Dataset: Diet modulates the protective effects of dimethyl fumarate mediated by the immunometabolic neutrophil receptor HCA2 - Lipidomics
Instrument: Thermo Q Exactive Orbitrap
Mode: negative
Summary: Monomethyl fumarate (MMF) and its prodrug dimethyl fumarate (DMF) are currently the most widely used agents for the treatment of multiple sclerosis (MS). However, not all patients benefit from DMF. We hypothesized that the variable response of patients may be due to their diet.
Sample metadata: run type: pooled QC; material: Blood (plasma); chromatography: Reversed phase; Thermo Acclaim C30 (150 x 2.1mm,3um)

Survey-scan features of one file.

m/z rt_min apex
800.6299 13.26 1.0e6
754.6230 13.26 7.1e5
829.6481 13.30 3.4e6
926.6145 13.30 1.0e6
897.6354 13.30 6.7e5
994.6020 13.30 6.5e5
744.5589 13.40 1.4e6
852.6626 13.50 1.4e6
806.6564 13.50 6.5e5
836.5858 13.82 1.2e6
1468.8962 13.86 8.1e6
843.6654 13.86 2.9e6
1536.8829 13.86 1.3e6
842.6770 13.89 1.5e6
888.6833 13.89 8.6e5
778.5810 14.00 8.0e5
816.6623 14.09 6.7e5
817.6496 14.12 6.9e5
802.5807 14.22 1.5e6
846.6281 14.22 1.3e6
838.6016 14.26 1.2e6
872.6881 14.34 8.1e5
529.4646 14.42 1.3e7
780.5952 14.42 1.2e6
665.3674 14.46 1.2e6
675.3959 14.46 7.1e5
843.6642 14.54 1.9e6
846.6720 14.54 7.7e5
728.5640 14.54 7.5e5
1482.9100 14.54 6.7e5
804.5952 14.63 1.7e6
846.5650 14.73 6.2e5
778.5770 14.77 3.4e6
1129.6259 14.77 1.6e6
1197.6130 14.77 8.8e5
857.6765 14.80 9.0e7
925.6639 14.80 1.3e7
797.6539 14.80 1.1e7
993.6512 14.80 5.0e6
1670.3517 14.80 3.2e6
1061.6390 14.80 2.6e6
1738.3386 14.80 2.1e6
1806.3253 14.80 1.4e6
868.6442 14.80 1.4e6
847.6476 14.80 1.1e6
1874.3111 14.80 9.7e5
1003.6058 14.80 7.4e5
1482.9049 14.84 2.0e7
871.6927 14.84 9.5e5
1550.8919 14.90 1.8e6
730.5765 14.90 1.2e6
860.6404 15.00 2.2e6
834.6247 15.05 2.2e6
831.6620 15.09 1.9e7
899.6492 15.09 3.6e6
771.6395 15.09 2.9e6
967.6367 15.09 1.8e6
754.5771 15.09 9.0e5
780.5929 15.13 3.7e6
1035.6243 15.13 1.2e6
1103.6117 15.13 8.3e5
848.5810 15.13 7.6e5
854.6751 15.21 1.6e7
808.6694 15.21 7.4e6
844.6462 15.21 3.2e6
922.6627 15.21 2.5e6
871.6643 15.21 1.3e6
690.6060 15.21 9.1e5
644.6002 15.21 8.5e5
527.4481 15.25 3.2e6
756.5942 15.39 1.6e6
828.6605 15.42 8.5e6
782.6543 15.42 4.6e6
818.6320 15.42 1.8e6
896.6472 15.42 1.3e6
859.6900 15.56 1.8e6
527.4483 15.63 3.1e7
664.6280 15.70 1.2e6
710.6338 15.70 9.1e5
638.6123 15.91 1.9e6
684.6179 15.91 1.3e6
674.5892 15.91 6.5e5
844.6912 15.98 9.0e5
845.6791 16.00 1.2e7
913.6667 16.00 2.6e6
785.6561 16.00 1.5e6
981.6542 16.00 1.4e6
1049.6418 16.00 1.0e6
1117.6290 16.03 7.4e5
842.6771 16.21 4.3e6
796.6711 16.21 2.1e6
832.6518 16.21 8.8e5
910.6649 16.21 7.6e5
874.7039 16.27 7.4e5
692.6226 16.53 5.8e6
646.6169 16.53 3.9e6
682.5939 16.53 2.1e6
709.6127 16.53 1.7e6
758.6097 16.53 9.4e5
666.6058 16.68 3.9e6
